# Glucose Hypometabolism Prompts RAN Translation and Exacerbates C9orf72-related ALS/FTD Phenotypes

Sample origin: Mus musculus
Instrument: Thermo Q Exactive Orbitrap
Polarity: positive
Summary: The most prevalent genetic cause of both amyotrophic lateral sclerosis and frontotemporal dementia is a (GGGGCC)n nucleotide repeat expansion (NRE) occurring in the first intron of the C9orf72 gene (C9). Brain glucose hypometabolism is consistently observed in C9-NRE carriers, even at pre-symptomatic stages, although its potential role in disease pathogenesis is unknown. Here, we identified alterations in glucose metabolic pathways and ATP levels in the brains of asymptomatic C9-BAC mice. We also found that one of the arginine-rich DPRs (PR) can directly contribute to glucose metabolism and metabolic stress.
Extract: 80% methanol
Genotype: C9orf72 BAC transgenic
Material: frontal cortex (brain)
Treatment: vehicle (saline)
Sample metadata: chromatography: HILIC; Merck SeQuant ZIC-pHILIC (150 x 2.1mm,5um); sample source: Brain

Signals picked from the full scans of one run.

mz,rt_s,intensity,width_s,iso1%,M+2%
333.021,375,1.9e4,6,-,-
196.983,377,1.2e5,15,-,-
276.039,377,9.3e4,17,-,-
165.113,377,6.4e4,31,-,-
339.029,377,6.2e4,13,-,-
139.052,377,5.8e4,11,-,-
207.158,377,3.3e4,26,-,-
211.126,377,2.5e4,10,-,-
178.003,377,1.9e4,14,-,-
102.066,378,2.4e5,6,-,-
137.032,378,2.8e4,14,-,-
224.038,378,2.8e4,9,-,-
392.096,378,2.8e4,15,-,-
161.070,378,2.2e4,62,-,-
355.002,378,2.0e4,6,-,-
137.002,378,1.8e4,11,-,-
127.122,379,1.0e5,17,-,-
279.068,379,4.6e4,14,-,-
393.033,379,3.2e4,8,-,-
117.110,379,2.5e4,25,-,-
508.324,379,1.8e4,17,-,-
196.102,381,1.1e5,22,-,-
178.086,381,4.8e4,16,-,-
217.104,381,2.3e4,21,-,-
392.286,381,2.2e4,29,-,-
134.044,381,2.0e4,13,-,-
122.096,382,2.8e5,49,9,-
225.082,382,8.1e4,18,-,-
165.102,382,7.7e4,22,-,-
611.051,382,1.9e4,12,-,-
184.056,383,1.2e5,18,13,17
179.125,383,1.1e5,38,-,-
208.132,383,6.5e4,40,-,-
222.148,383,4.9e4,43,-,-
286.150,383,2.2e4,16,-,-
200.046,383,2.2e4,13,-,-
224.000,383,1.9e4,15,-,-
121.072,384,3.4e5,7,-,-
244.088,384,5.1e4,15,-,-
181.039,384,2.4e4,16,-,-
